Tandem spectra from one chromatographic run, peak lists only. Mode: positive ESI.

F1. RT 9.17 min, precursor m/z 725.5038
725.500 100
117.093 16
447.295 11
563.379 11
505.337 9
679.462 9
621.427 8
389.257 8
723.493 7
175.134 7

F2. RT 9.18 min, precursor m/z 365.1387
365.139 100
90.977 32
158.967 24
300.891 7
243.099 6
226.952 4

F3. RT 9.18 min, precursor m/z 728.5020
728.502 100
725.839 9
725.502 9
726.172 7
726.503 3
726.839 1
724.977 1
505.337 1
117.092 1
563.381 1

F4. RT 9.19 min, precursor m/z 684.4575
684.458 100
680.946 7
681.451 6
661.960 4
661.458 3
681.954 2
87.046 2
367.145 1
662.460 1
338.110 1

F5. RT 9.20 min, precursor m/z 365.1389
365.139 100
90.978 26
158.968 14
300.882 10
243.102 8
226.949 8
184.890 5

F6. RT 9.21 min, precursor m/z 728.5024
728.502 100
725.835 7
725.502 6
726.172 5
726.505 3
447.297 1
505.337 1
389.254 1
726.837 1
563.374 1

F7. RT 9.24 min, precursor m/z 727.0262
725.502 100
447.295 17
389.254 16
621.423 15
175.135 14
505.337 13
563.382 13
679.461 11
117.092 10
337.110 10

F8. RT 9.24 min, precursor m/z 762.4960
728.501 100
729.004 74
184.076 47
729.507 44
730.007 12
337.108 5
760.509 4

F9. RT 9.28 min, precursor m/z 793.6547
793.656 100
728.500 4
791.038 4
791.570 4
790.530 3
790.784 3
791.296 3
729.008 2
365.141 1
792.017 1

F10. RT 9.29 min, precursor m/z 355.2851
355.285 100
90.977 11

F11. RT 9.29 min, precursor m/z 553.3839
553.388 100
551.347 4
550.625 3
216.927 3
551.629 3
495.309 3

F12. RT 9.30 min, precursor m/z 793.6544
793.656 100
758.016 3
791.034 3
791.538 3
757.521 3
790.550 3
790.784 3
729.009 2
791.278 2
728.507 2

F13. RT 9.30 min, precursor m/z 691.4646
691.466 100
689.521 13
688.462 8
101.060 6
216.927 6
688.115 5
688.402 5
689.956 4
282.278 4
226.950 4

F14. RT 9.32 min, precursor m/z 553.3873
553.386 100
216.926 3
551.633 2
551.395 2
551.325 2
550.633 2
551.836 1

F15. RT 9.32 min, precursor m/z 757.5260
757.523 100
184.075 15
754.502 4
728.503 4
755.557 2
117.092 2
729.003 2
447.290 2
755.504 2
755.009 2

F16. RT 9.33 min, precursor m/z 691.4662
691.465 100
689.521 31
226.952 11
688.454 11
101.060 9
216.927 8
688.416 6
688.119 5
282.282 4
687.952 4

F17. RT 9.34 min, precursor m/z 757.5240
757.524 100
184.075 7
563.379 1
447.297 1
505.333 1
754.513 1
389.255 1
117.091 1
728.500 1
753.994 1

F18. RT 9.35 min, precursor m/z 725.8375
725.837 100
723.397 8
723.493 3
438.289 3
496.330 3
679.465 3
447.300 2
380.249 2
467.305 2
722.495 2

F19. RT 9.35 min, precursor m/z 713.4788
713.478 100
690.478 3
690.967 2
709.968 2
710.230 2
117.093 2
710.493 2
711.968 1
505.341 1
711.489 1

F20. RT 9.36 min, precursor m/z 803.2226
803.225 100
801.534 8
467.313 4
801.027 4
380.248 4
117.092 4
800.531 3
496.334 3
525.356 3
438.290 3

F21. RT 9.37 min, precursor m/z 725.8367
725.836 100
723.395 9
409.275 3
438.295 3
389.251 2
723.505 2
117.093 2
723.986 2
679.463 2
496.333 2

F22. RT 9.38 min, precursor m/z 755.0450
389.254 100
505.335 91
447.294 83
117.092 79
563.379 69
175.132 65
751.522 55
752.515 54
186.127 54
621.420 53

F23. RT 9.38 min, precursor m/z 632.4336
632.433 100
226.954 27
158.967 6
629.493 6
629.421 5
630.422 5
630.926 3

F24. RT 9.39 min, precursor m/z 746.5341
725.836 100
725.497 84
726.169 63
743.506 58
713.980 51
389.254 33
505.339 32
447.295 31
713.474 30
743.263 29

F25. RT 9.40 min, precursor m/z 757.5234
757.523 100
447.297 1
184.076 1
505.336 1
389.254 1
563.380 1
621.416 1
117.093 1
175.134 1
679.462 1

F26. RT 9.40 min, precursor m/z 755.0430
389.254 100
447.295 96
563.377 81
505.336 78
175.135 75
621.422 74
117.093 60
679.465 57
186.127 56
737.510 39

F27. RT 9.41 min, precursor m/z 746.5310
725.500 100
725.837 82
726.173 70
447.295 46
743.508 39
117.092 38
505.337 37
563.380 32
389.251 31
713.479 28

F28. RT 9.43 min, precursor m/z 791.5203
757.524 100
758.025 93
758.525 58
759.028 18
759.526 5

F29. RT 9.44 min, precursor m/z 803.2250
803.227 100
801.549 6
757.526 5
409.267 4
467.314 4
800.565 3
117.093 3
525.355 3
758.034 2
380.247 2

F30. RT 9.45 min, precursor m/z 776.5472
447.292 100
389.254 83
117.092 78
621.421 69
505.339 65
563.379 65
175.135 59
679.467 48
157.105 45
737.507 44

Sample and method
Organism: Homo sapiens
MS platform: impact
Material: Urine
Method: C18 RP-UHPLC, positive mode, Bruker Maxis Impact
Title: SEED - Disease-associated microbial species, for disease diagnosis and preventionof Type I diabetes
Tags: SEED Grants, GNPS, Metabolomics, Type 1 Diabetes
